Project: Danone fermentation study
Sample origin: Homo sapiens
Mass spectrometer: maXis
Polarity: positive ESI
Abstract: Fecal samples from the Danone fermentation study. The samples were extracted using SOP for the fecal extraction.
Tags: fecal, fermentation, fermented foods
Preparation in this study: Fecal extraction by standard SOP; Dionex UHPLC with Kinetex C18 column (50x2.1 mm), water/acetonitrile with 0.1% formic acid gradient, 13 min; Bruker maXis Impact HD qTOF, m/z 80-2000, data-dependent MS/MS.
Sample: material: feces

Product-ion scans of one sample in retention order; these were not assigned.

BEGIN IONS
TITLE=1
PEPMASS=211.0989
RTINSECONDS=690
80.0612 107
95.0435 75
144.9794 69
149.0362 95
149.0608 999
158.9428 92
170.9176 179
188.9296 245
193.9247 188
197.0077 75
END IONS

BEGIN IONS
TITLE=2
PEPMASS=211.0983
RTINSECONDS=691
105.0341 304
117.0905 81
149.0604 999
150.0601 123
161.9977 79
173.9201 92
186.9355 76
188.9510 87
193.9316 102
206.9326 76
END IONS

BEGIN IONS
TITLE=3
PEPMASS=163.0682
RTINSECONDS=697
91.0516 130
95.0486 148
105.0331 999
113.9655 310
116.9726 97
118.9448 102
127.0354 125
131.9719 102
139.9910 102
151.0695 157
END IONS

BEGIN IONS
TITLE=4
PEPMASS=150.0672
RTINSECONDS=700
77.0382 228
78.9985 94
96.0541 74
105.0325 999
106.0367 201
108.9614 67
132.0031 67
146.0414 107
END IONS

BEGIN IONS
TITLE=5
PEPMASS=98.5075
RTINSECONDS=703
87.0041 767
90.9506 41
96.0093 999
END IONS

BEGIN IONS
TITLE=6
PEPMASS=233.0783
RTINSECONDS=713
105.0341 162
199.9332 125
200.1099 102
200.9321 125
201.9324 105
208.9887 145
209.0366 109
211.9446 129
229.9223 168
233.0818 999
END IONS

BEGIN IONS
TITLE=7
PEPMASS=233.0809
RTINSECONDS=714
91.0563 277
103.9731 230
105.0320 579
186.9203 254
191.1479 317
205.0190 230
209.0363 333
209.0650 999
211.9409 587
215.0222 206
END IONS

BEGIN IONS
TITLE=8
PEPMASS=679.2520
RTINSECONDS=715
90.0521 88
324.8480 72
337.1091 573
338.1041 173
365.1368 999
366.1376 170
516.6707 75
546.7840 80
607.2823 101
637.3383 75
END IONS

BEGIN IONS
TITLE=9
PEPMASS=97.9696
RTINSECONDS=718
80.9803 171
87.0037 999
96.0080 380
96.0464 186
97.9660 723
END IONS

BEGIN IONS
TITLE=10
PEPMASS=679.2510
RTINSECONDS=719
284.0961 91
337.1028 398
365.0677 88
365.1008 116
365.1355 999
366.1384 191
527.1277 106
621.1262 94
634.0328 97
643.6345 94
END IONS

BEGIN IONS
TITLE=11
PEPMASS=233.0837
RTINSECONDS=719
105.0321 999
106.0192 571
136.9265 612
208.0448 734
209.0632 978
210.9258 652
211.0866 489
211.9426 795
216.9484 550
218.0798 856
END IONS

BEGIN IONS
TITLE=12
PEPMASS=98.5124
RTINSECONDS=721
77.9993 69
82.9956 59
87.0038 446
88.0053 83
90.9483 47
96.0091 999
96.0926 69
97.0114 126
END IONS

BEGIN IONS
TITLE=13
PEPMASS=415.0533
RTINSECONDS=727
149.0589 999
195.1281 84
204.9679 90
212.9851 187
238.9946 137
278.8311 93
283.0296 398
341.9752 100
404.0265 146
415.0556 190
END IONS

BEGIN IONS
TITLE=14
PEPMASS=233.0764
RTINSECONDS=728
105.0340 224
142.9964 39
154.9375 35
192.1455 52
206.9220 37
209.0666 94
211.9408 112
212.9487 44
215.0242 63
233.0780 999
END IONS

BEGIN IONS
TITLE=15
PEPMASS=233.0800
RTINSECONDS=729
106.0373 46
160.9890 33
179.0021 36
184.9500 58
205.0696 35
208.9341 78
210.0703 41
210.9239 41
211.9386 155
233.0784 999
END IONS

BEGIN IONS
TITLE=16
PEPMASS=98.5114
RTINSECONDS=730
86.0086 179
87.0034 999
90.9445 139
95.0117 219
96.0096 944
97.0070 139
END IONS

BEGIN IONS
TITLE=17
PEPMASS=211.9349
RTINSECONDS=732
84.9591 112
89.0569 51
105.0337 519
121.0309 40
149.0597 999
150.0637 63
188.9317 69
193.1240 45
199.9928 48
END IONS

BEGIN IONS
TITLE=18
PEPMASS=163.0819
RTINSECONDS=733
95.0862 217
105.0332 999
139.0458 177
139.9809 129
160.0683 282
END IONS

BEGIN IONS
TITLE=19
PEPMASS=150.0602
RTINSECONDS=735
77.0369 92
90.9023 81
95.0824 81
105.0345 999
106.0394 191
132.0071 152
141.9524 166
150.0613 568
END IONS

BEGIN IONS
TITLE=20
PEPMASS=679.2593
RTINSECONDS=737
243.1070 71
334.0894 87
337.1030 395
365.1376 999
366.1343 161
490.5255 92
495.8177 82
538.7071 66
548.6409 121
571.3920 97
END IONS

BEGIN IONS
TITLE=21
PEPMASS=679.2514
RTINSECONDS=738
82.8831 64
242.9960 46
337.1027 507
338.1038 88
365.0764 58
365.1353 999
366.1404 173
572.7305 48
598.8350 52
677.1278 68
END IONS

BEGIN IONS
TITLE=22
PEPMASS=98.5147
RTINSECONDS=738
77.0036 112
87.0043 561
88.0058 85
88.9520 109
96.0083 999
END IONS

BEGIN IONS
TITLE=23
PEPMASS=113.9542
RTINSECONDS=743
90.9064 204
90.9474 999
100.9442 328
108.9584 845
END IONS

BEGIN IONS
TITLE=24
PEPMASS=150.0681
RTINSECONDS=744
105.0081 99
105.0331 999
106.0365 76
126.9747 114
126.9978 95
137.9566 76
145.9850 104
END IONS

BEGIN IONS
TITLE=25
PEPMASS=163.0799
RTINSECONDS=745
105.0340 999
116.9598 95
145.9538 131
END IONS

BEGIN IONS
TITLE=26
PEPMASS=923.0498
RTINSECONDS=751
245.9434 127
247.9307 348
256.9651 145
321.9286 277
341.9316 123
433.9403 122
453.9503 125
565.9639 415
677.9778 650
789.9925 999
END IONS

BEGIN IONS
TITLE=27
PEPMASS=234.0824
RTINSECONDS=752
105.0321 447
134.9599 248
168.9219 168
189.1010 155
191.9436 149
209.9515 391
210.9189 155
211.9435 583
221.9614 304
234.0812 999
END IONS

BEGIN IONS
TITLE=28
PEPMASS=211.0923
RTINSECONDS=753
105.0329 615
106.0395 52
135.0844 88
143.9929 66
149.0603 999
150.0649 115
159.9179 52
169.0801 58
193.0824 69
202.9669 80
END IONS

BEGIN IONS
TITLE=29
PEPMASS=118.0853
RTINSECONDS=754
89.9393 60
94.9359 99
99.0463 81
118.0863 999
END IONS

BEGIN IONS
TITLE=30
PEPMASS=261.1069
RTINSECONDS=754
119.0880 73
188.9243 53
197.0086 126
220.9235 99
224.9737 63
226.8802 106
256.9478 56
258.9179 76
261.1082 999
END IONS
